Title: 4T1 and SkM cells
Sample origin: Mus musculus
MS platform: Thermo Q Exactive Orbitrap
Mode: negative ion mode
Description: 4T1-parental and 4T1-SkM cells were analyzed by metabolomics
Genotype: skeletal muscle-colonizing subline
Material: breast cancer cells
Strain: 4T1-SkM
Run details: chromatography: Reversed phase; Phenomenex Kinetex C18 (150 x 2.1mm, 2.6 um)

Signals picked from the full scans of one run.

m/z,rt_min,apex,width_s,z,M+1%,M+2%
156.040,1.63,9.4e3,54,-,-,-
92.006,1.63,4.2e3,10,-,-,-
150.888,1.63,3.0e3,6,-,-,-
342.919,1.63,2.8e3,5,-,-,-
72.008,1.64,3.0e4,64,-,-,-
168.040,1.64,6.2e3,49,-,-,-
162.030,1.64,3.5e3,4,-,-,-
144.029,1.64,3.4e3,11,-,-,-
102.063,1.64,3.0e3,10,-,-,-
103.002,1.65,3.0e4,30,-,-,-
117.029,1.65,1.9e4,48,-,-,-
169.061,1.65,1.4e4,50,-,-,-
142.025,1.65,6.8e3,50,-,-,-
109.941,1.65,6.1e3,30,-,-,-
140.071,1.65,5.1e3,7,-,-,-
196.921,1.65,4.1e3,11,-,-,-
218.959,1.65,3.9e3,5,-,-,-
83.032,1.65,3.8e3,7,-,-,-
197.067,1.65,3.6e3,5,-,-,-
106.013,1.66,8.0e3,30,-,-,-
98.043,1.66,7.8e3,46,-,-,-
118.013,1.66,6.0e3,51,-,-,-
139.014,1.66,4.0e3,11,-,-,-
100.963,1.66,3.6e3,19,-,-,-
112.050,1.67,6.1e3,8,-,-,-
167.056,1.67,5.0e3,39,-,-,-
161.913,1.67,3.9e3,5,-,-,-
130.013,1.67,3.9e3,8,-,-,-
126.038,1.67,3.7e3,10,-,-,-
166.061,1.68,1.8e4,46,-,-,-
69.016,1.68,1.0e4,51,-,-,-
173.056,1.68,7.3e3,45,-,-,-
165.040,1.68,5.2e3,15,-,-,-
184.072,1.68,5.0e3,25,-,-,-
147.040,1.68,4.8e3,34,-,-,-
130.982,1.68,4.5e3,15,-,-,-
85.039,1.69,1.0e4,6,-,-,-
116.053,1.69,8.4e3,54,-,-,-
146.035,1.69,6.1e3,48,-,-,-
91.029,1.70,8.8e4,8,1,5,-
82.028,1.70,8.7e4,51,-,-,-
110.035,1.70,5.7e4,64,-,-,-
180.033,1.70,5.2e4,2,-,-,-
137.034,1.70,4.7e4,6,-,-,-
148.051,1.70,4.5e4,28,-,-,-
157.061,1.70,1.7e4,57,-,-,-
175.062,1.70,1.2e4,50,-,-,-
94.028,1.70,1.2e4,50,-,-,-
178.061,1.70,1.1e4,49,-,-,-
193.072,1.70,1.1e4,49,-,-,-
184.097,1.70,1.1e4,4,-,-,-
104.024,1.70,1.1e4,46,-,-,-
84.021,1.70,1.0e4,48,-,-,-
81.044,1.70,9.9e3,3,-,-,-
238.912,1.70,8.6e3,3,-,-,-
111.055,1.70,7.8e3,45,-,-,-
160.051,1.70,7.2e3,3,-,-,-
256.236,1.70,5.7e3,43,-,-,-
136.006,1.70,4.7e3,19,-,-,-
293.151,1.70,8.3e4,2,-,-,-
124.050,1.70,5.5e4,50,-,-,-
137.023,1.70,3.6e4,3,-,-,-
132.056,1.70,3.1e4,4,-,-,-
165.018,1.70,3.1e4,3,-,-,-
123.055,1.70,3.0e4,11,-,-,-
120.055,1.70,2.9e4,6,-,-,-
138.066,1.70,2.2e4,32,-,-,-
150.066,1.70,2.1e4,6,-,-,-
163.062,1.70,1.7e4,3,-,-,-
118.040,1.70,1.6e4,5,-,-,-
105.044,1.70,1.4e4,10,-,-,-
162.066,1.70,1.1e4,5,-,-,-
189.077,1.70,7.6e3,10,-,-,-
147.067,1.70,7.0e3,5,-,-,-
135.055,1.70,6.8e3,5,-,-,-
133.040,1.70,6.5e3,25,-,-,-
163.039,1.70,5.7e3,9,-,-,-
205.072,1.70,5.0e3,38,-,-,-
168.077,1.70,4.4e3,9,-,-,-
263.140,1.71,8.2e4,2,-,-,-
260.187,1.71,6.9e4,2,-,-,-
261.128,1.71,4.6e4,2,-,-,-
274.166,1.71,4.3e4,3,-,-,-
227.140,1.71,3.6e4,2,-,-,-
247.119,1.71,3.5e4,2,-,-,-
130.040,1.71,2.7e4,6,-,-,-
230.140,1.71,2.1e4,2,-,-,-
145.051,1.71,1.7e4,3,-,-,-
259.119,1.71,1.7e4,2,-,-,-
107.035,1.71,1.5e4,4,-,-,-
133.051,1.71,1.5e4,3,-,-,-
197.081,1.71,1.5e4,3,-,-,-
171.066,1.71,1.2e4,4,-,-,-
175.097,1.71,8.6e3,3,-,-,-
121.051,1.71,8.3e3,3,-,-,-
157.051,1.71,8.2e3,5,-,-,-
177.077,1.71,6.4e3,3,-,-,-
131.035,1.71,6.3e3,3,-,-,-
360.240,1.72,5.9e4,2,-,-,-
145.086,1.72,4.3e4,4,-,-,-
